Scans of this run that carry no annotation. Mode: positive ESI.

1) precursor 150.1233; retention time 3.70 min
120.0717 ... 4
122.0805 ... 2
134.0876 ... 11
135.0980 ... 69
136.0997 ... 8
150.1234 ... 100

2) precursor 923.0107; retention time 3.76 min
248.9987 ... 12
256.9619 ... 17
277.9222 ... 13
321.9286 ... 38
342.9055 ... 11
431.9536 ... 13
433.9441 ... 26
453.9493 ... 26
454.9444 ... 12
471.9493 ... 11
511.6935 ... 12
543.9712 ... 22
545.9639 ... 31
563.9648 ... 12
565.9569 ... 48
635.9868 ... 13
677.0146 ... 11
677.9785 ... 70
678.9797 ... 15
789.9915 ... 100
791.0003 ... 20
923.0137 ... 100

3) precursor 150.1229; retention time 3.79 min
122.0884 ... 3
134.0889 ... 18
135.0990 ... 81
136.1019 ... 11
150.1243 ... 100

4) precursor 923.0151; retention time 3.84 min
229.9160 ... 10
245.9298 ... 9
319.9415 ... 10
321.9270 ... 55
411.9405 ... 9
413.9471 ... 13
433.9323 ... 15
451.1600 ... 9
451.9537 ... 16
453.9386 ... 22
492.8348 ... 11
523.9419 ... 18
543.9454 ... 10
545.9538 ... 31
563.9518 ... 27
565.9553 ... 66
655.9808 ... 9
657.9764 ... 28
677.9761 ... 98
678.9628 ... 11
789.9938 ... 74
923.0140 ... 100

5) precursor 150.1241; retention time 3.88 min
121.0798 ... 2
134.0903 ... 6
135.0989 ... 34
136.1037 ... 6
150.1231 ... 100

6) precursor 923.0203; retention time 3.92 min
299.9258 ... 11
321.9276 ... 23
342.9261 ... 7
431.9397 ... 9
433.9393 ... 8
434.9349 ... 9
453.9465 ... 9
454.9396 ... 13
543.9603 ... 12
563.9496 ... 12
565.9663 ... 27
566.9620 ... 9
584.9399 ... 7
657.9708 ... 12
677.9734 ... 67
678.9982 ... 14
695.7832 ... 7
733.9742 ... 7
789.9883 ... 63
790.9921 ... 16
921.5200 ... 9
923.0126 ... 100

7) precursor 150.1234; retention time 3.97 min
120.0778 ... 5
134.0930 ... 20
135.0990 ... 73
136.1055 ... 12
150.1237 ... 100

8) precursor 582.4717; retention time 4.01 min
234.1620 ... 6
301.1360 ... 3
303.2468 ... 3
304.2622 ... 100
305.2704 ... 12
311.2971 ... 8
312.2995 ... 5
368.3554 ... 20
369.3569 ... 13
457.1790 ... 5
487.3746 ... 4
491.8091 ... 3

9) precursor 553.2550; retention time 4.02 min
419.1788 ... 14
420.1865 ... 4
421.1888 ... 3
551.3334 ... 2
553.2552 ... 100

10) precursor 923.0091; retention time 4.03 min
250.9147 ... 11
256.9644 ... 12
259.9465 ... 9
299.9316 ... 8
320.9142 ... 15
321.9343 ... 27
339.9457 ... 14
358.9409 ... 8
411.9476 ... 11
433.9444 ... 12
453.9531 ... 14
543.9702 ... 9
545.9607 ... 10
565.9666 ... 33
655.9724 ... 12
657.9781 ... 16
675.9997 ... 12
677.9805 ... 64
678.9721 ... 10
789.9974 ... 45
790.9919 ... 15
923.0173 ... 100

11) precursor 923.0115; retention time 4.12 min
229.9260 ... 10
250.9117 ... 16
319.9301 ... 11
321.9267 ... 33
339.9472 ... 18
341.9373 ... 12
342.9232 ... 14
431.9413 ... 13
433.9356 ... 20
453.9504 ... 20
454.9376 ... 11
523.9623 ... 11
565.9653 ... 33
566.9526 ... 24
635.9568 ... 10
657.9773 ... 14
675.9747 ... 15
677.9733 ... 74
789.9919 ... 64
790.9960 ... 21
807.9972 ... 13
923.0034 ... 100

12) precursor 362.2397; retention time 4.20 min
360.3657 ... 15
362.2376 ... 100

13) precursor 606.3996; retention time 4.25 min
468.4072 ... 2
506.7700 ... 2
563.4241 ... 2
565.4559 ... 2
603.0280 ... 1
604.3211 ... 3
604.4557 ... 1
604.8734 ... 1
606.3980 ... 100

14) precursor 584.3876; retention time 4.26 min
311.2885 ... 1
368.3477 ... 1
452.8206 ... 1
581.3696 ... 2
582.3160 ... 2
582.7148 ... 2
584.3835 ... 100

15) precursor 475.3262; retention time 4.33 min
250.0626 ... 7
251.0450 ... 70
252.0490 ... 11
253.0526 ... 2
306.1229 ... 11
307.1093 ... 93
308.1110 ... 17
362.1867 ... 30
363.1717 ... 100
364.1741 ... 25
365.1776 ... 3
418.2501 ... 6
419.2384 ... 6
420.2375 ... 2
475.3208 ... 5

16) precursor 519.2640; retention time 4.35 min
251.0457 ... 1
307.1069 ... 1
363.1684 ... 2
364.1751 ... 1
420.2360 ... 1
517.3478 ... 1
519.2599 ... 100

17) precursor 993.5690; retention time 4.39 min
496.2895 ... 13
497.2881 ... 6
519.2570 ... 100
520.2641 ... 39
521.2744 ... 5
680.6650 ... 3
925.6427 ... 4
926.6251 ... 2

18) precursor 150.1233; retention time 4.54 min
120.0724 ... 2
121.0848 ... 4
134.0921 ... 14
135.0971 ... 59
136.0983 ... 12
150.1216 ... 100

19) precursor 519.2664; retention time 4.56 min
251.0407 ... 4
315.2180 ... 4
364.1699 ... 4
479.2658 ... 100
480.2651 ... 41
481.2614 ... 6
503.2321 ... 4
516.2819 ... 6
516.7899 ... 2
517.3392 ... 8

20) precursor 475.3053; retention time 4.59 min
251.0446 ... 50
307.1060 ... 72
308.1114 ... 38
363.1718 ... 100
364.1802 ... 37
371.2739 ... 12
401.2151 ... 31
419.2321 ... 19
433.2445 ... 14
435.2698 ... 20
472.2550 ... 19
472.4568 ... 15
472.7413 ... 16

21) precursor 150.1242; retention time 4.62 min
120.0802 ... 3
134.0883 ... 14
135.0986 ... 71
136.1033 ... 10
150.1237 ... 100

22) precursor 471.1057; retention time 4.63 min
116.0448 ... 6
172.1119 ... 100
173.1190 ... 22
286.0273 ... 15
293.1243 ... 46
294.1250 ... 12
295.1480 ... 6
395.1618 ... 10
429.2390 ... 6
430.2106 ... 6
468.4364 ... 11
469.3550 ... 21
471.1072 ... 56

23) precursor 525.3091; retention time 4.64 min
150.1227 ... 5
229.1480 ... 9
275.1166 ... 49
276.1182 ... 6
322.8557 ... 8
481.2933 ... 10
522.5971 ... 13
523.5985 ... 10
525.3110 ... 100

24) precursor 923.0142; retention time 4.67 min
229.9181 ... 12
246.9241 ... 12
299.9305 ... 13
319.9306 ... 18
320.9270 ... 12
321.9307 ... 42
342.9206 ... 18
433.9469 ... 15
450.8080 ... 12
451.9518 ... 18
453.9405 ... 22
454.9376 ... 17
545.9561 ... 18
565.9609 ... 41
566.9335 ... 14
609.4050 ... 12
657.9669 ... 19
677.9795 ... 75
678.9709 ... 15
789.9924 ... 100
790.9900 ... 21
923.0074 ... 95

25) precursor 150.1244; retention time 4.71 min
134.0905 ... 17
135.0996 ... 65
136.1009 ... 13
150.1238 ... 100

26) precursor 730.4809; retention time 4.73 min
136.0991 ... 6
480.8537 ... 4
550.7806 ... 10
596.2888 ... 12
598.2977 ... 4
685.4358 ... 10
686.4626 ... 6
727.4600 ... 12
728.4945 ... 12
730.4798 ... 100

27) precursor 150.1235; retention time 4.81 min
121.0767 ... 2
134.0907 ... 17
135.0988 ... 69
136.1020 ... 11
150.1233 ... 100

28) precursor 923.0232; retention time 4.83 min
250.9091 ... 7
299.9237 ... 7
320.9116 ... 6
321.9313 ... 9
329.2430 ... 100
330.2466 ... 20
339.9498 ... 7
433.9504 ... 9
453.9588 ... 9
543.9472 ... 6
545.9485 ... 9
563.9570 ... 7
565.4594 ... 7
565.9561 ... 28
566.9587 ... 8
657.9673 ... 7
677.9731 ... 38
678.9697 ... 8
679.9785 ... 7
758.2805 ... 7
789.9917 ... 55
791.0029 ... 7

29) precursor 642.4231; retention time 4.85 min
420.2525 ... 6
497.2830 ... 9
527.4631 ... 5
584.3159 ... 6
599.4126 ... 5
600.3643 ... 5
604.4637 ... 7
639.3901 ... 10
639.5159 ... 9
640.4140 ... 10
640.6165 ... 10
642.4244 ... 100

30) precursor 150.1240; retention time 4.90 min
120.0781 ... 3
134.0914 ... 16
135.0991 ... 82
136.1013 ... 8
150.1240 ... 100

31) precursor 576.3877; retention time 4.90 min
437.2288 ... 1
535.3027 ... 1
537.4060 ... 2
554.4847 ... 1
573.4048 ... 2
573.5239 ... 1
574.0822 ... 1
574.5394 ... 1
576.3868 ... 100

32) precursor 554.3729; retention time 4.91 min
270.2824 ... 1
513.2646 ... 1
513.4575 ... 1
551.3250 ... 20
551.6203 ... 1
552.3287 ... 14
552.5247 ... 2
554.3719 ... 100

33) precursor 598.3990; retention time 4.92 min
312.3047 ... 6
329.2487 ... 5
340.3531 ... 4
386.7781 ... 6
393.2867 ... 5
543.2817 ... 6
553.0122 ... 6
554.3446 ... 10
555.4671 ... 6
583.0450 ... 6
595.3694 ... 20
596.3186 ... 4
596.5988 ... 21
598.3942 ... 100

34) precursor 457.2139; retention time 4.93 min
246.1011 ... 21
247.1055 ... 13
301.1416 ... 22
302.1486 ... 9
393.2938 ... 6
406.2224 ... 5
413.2701 ... 100
414.2720 ... 33
415.2978 ... 6
454.4498 ... 13
455.3542 ... 17

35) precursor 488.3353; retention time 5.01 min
308.8944 ... 2
330.8850 ... 2
389.3401 ... 2
390.2158 ... 1
447.2894 ... 6
449.2912 ... 5
450.2864 ... 2
467.3004 ... 2
484.2934 ... 2
486.2722 ... 3
486.3901 ... 2
488.3323 ... 100

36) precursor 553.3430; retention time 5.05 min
235.0504 ... 10
283.2772 ... 6
312.1792 ... 9
481.2803 ... 58
482.2849 ... 100
483.2878 ... 25
484.2947 ... 6
509.2960 ... 5
511.2944 ... 70
512.2945 ... 36
513.3055 ... 12
550.4123 ... 6
550.6113 ... 14
551.3492 ... 13
551.6428 ... 10

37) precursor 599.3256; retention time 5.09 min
136.1144 ... 1
137.1087 ... 1
150.1246 ... 1
226.9514 ... 1
231.1287 ... 1
268.0849 ... 1
283.2596 ... 1
312.3293 ... 1
328.1579 ... 1
340.3629 ... 2
430.3925 ... 1
481.2745 ... 1
527.2615 ... 1
531.4413 ... 1
556.4555 ... 1
560.3835 ... 1
561.4167 ... 2
596.3759 ... 1
597.5980 ... 2
599.3260 ... 100

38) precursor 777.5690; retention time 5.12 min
390.8583 ... 5
437.3421 ... 6
441.2761 ... 6
773.5373 ... 9
774.5302 ... 8
775.4969 ... 11
777.5679 ... 100

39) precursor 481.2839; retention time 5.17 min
240.9119 ... 4
244.1700 ... 2
437.2960 ... 3
438.3069 ... 3
439.3040 ... 14
440.3048 ... 3
441.3047 ... 18
442.3158 ... 3
478.4287 ... 3
478.7513 ... 2
479.3209 ... 4
481.2829 ... 100

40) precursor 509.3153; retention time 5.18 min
140.1387 ... 26
302.0286 ... 5
337.1041 ... 4
337.6961 ... 6
371.1629 ... 5
441.3172 ... 6
464.2914 ... 6
465.3108 ... 27
466.3103 ... 13
467.3286 ... 14
469.3596 ... 9
483.3248 ... 4
506.4051 ... 5
507.3436 ... 16
509.3156 ... 100

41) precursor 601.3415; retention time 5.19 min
164.1410 ... 3
311.2968 ... 2
328.1659 ... 36
329.1701 ... 12
330.1712 ... 3
505.2756 ... 7
506.2902 ... 7
535.3182 ... 2
536.3477 ... 2
555.4667 ... 2
557.3151 ... 2
561.3975 ... 3
563.4258 ... 5
565.4421 ... 2
597.3732 ... 4
598.0529 ... 3
598.4062 ... 6
598.6270 ... 2
598.8874 ... 3
599.3273 ... 24
601.3495 ... 100

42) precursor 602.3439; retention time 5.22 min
150.1251 ... 5
328.1687 ... 100
329.1756 ... 22
330.1699 ... 4
458.3215 ... 4
560.4495 ... 4
561.4119 ... 6
563.4270 ... 15
581.3781 ... 4
598.6081 ... 6
599.3308 ... 35
599.5411 ... 5
600.3371 ... 11

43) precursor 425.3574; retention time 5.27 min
240.9233 ... 4
286.1862 ... 3
342.8339 ... 3
385.1834 ... 2
422.3760 ... 2
423.3357 ... 7
425.3574 ... 100

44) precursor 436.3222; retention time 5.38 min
421.2893 ... 6
434.3550 ... 14
436.3206 ... 100

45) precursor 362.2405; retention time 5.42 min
158.9583 ... 7
300.8840 ... 7
359.3183 ... 12
360.3249 ... 5
362.2411 ... 100

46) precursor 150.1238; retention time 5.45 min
120.0758 ... 4
134.0920 ... 15
135.0988 ... 73
136.1020 ... 8
150.1234 ... 100

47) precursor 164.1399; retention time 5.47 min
134.0876 ... 26
135.0983 ... 59
136.1071 ... 10
147.0972 ... 7
149.1131 ... 27
150.1202 ... 9
164.1402 ... 100

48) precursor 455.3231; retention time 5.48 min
413.2922 ... 4
414.2610 ... 5
453.3674 ... 100

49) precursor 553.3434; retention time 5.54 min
298.3456 ... 6
441.2141 ... 12
442.2202 ... 3
497.2773 ... 77
498.2814 ... 24
499.2820 ... 4
550.6250 ... 100
551.6286 ... 49

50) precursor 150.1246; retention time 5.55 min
120.0755 ... 2
134.0906 ... 12
135.0986 ... 75
136.1027 ... 7
150.1231 ... 100

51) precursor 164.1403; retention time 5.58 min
121.0911 ... 3
134.0909 ... 12
135.1001 ... 7
148.1001 ... 5
149.1155 ... 31
164.1395 ... 100

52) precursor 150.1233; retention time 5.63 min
120.0713 ... 3
134.0887 ... 10
135.0976 ... 61
136.1013 ... 5
150.1217 ... 100

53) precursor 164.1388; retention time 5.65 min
134.0895 ... 14
135.0987 ... 19
148.1089 ... 6
149.1148 ... 25
150.1177 ... 5
164.1392 ... 100

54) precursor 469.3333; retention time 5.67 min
429.3507 ... 5
466.3880 ... 10
467.3809 ... 100

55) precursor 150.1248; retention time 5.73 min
120.0736 ... 3
134.0912 ... 12
135.0980 ... 76
136.1012 ... 5
150.1224 ... 100

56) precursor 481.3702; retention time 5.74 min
263.1980 ... 20
264.2039 ... 3
265.2058 ... 1
312.1747 ... 3
313.1799 ... 13
314.1841 ... 2
315.1870 ... 1
395.1461 ... 1
437.3319 ... 1
440.3506 ... 1
441.3102 ... 1
442.3672 ... 1
465.3582 ... 1
478.4368 ... 1
478.7814 ... 1
479.3658 ... 3
481.3664 ... 100

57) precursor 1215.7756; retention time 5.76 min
263.2004 ... 4
313.1791 ... 42
314.1892 ... 3
498.4962 ... 3
553.3871 ... 100
554.3889 ... 15
555.3826 ... 4
683.4064 ... 3
1213.7600 ... 4

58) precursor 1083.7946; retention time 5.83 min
263.1988 ... 7
264.2019 ... 2
313.1812 ... 100
314.1838 ... 14
315.1786 ... 5
553.3903 ... 89
554.3945 ... 31
555.3918 ... 9

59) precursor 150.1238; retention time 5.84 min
120.0723 ... 3
122.0861 ... 2
134.0892 ... 14
135.0990 ... 77
136.1009 ... 13
150.1231 ... 100

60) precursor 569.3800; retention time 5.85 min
158.9617 ... 6
226.9497 ... 18
283.2597 ... 4
312.3327 ... 3
526.3881 ... 3
529.3453 ... 5
531.3722 ... 4
553.5098 ... 3
566.3731 ... 4
567.4680 ... 15
569.3839 ... 100

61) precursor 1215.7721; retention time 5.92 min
219.1700 ... 6
226.9386 ... 5
259.1724 ... 13
369.2147 ... 5
413.2352 ... 5
427.2559 ... 6
553.3794 ... 5
629.3853 ... 7
676.3905 ... 5
703.4182 ... 12
733.4222 ... 10
936.5908 ... 5
937.5903 ... 13
938.5914 ... 17
1017.2559 ... 8
1132.6887 ... 8
1211.7496 ... 5
1212.7208 ... 8
1213.7532 ... 82
1215.7633 ... 100

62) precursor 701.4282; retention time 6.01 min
158.9585 ... 5
187.0635 ... 11
226.9493 ... 33
322.8676 ... 7
383.1300 ... 8
533.2382 ... 9
561.3118 ... 6
588.2923 ... 7
589.3043 ... 100
590.3125 ... 30
591.3128 ... 10
601.3430 ... 5
615.3619 ... 7
629.3403 ... 5
645.3632 ... 71
646.3730 ... 27
671.3800 ... 20
672.3694 ... 12
673.3951 ... 5
685.3925 ... 6
699.4188 ... 9
701.4177 ... 18

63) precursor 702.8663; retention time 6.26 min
226.9499 ... 33
589.3009 ... 34
629.3290 ... 100
633.6116 ... 43
645.3616 ... 65
699.3826 ... 27

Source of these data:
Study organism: Multiple
MS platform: micrOTOF-Q II
Preparation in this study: Ethyl acetate extracts of isolate cultures; LC-MS on micrOTOF-Q II.
Extract: ethyl acetate
Strain: isolate 202
MassIVE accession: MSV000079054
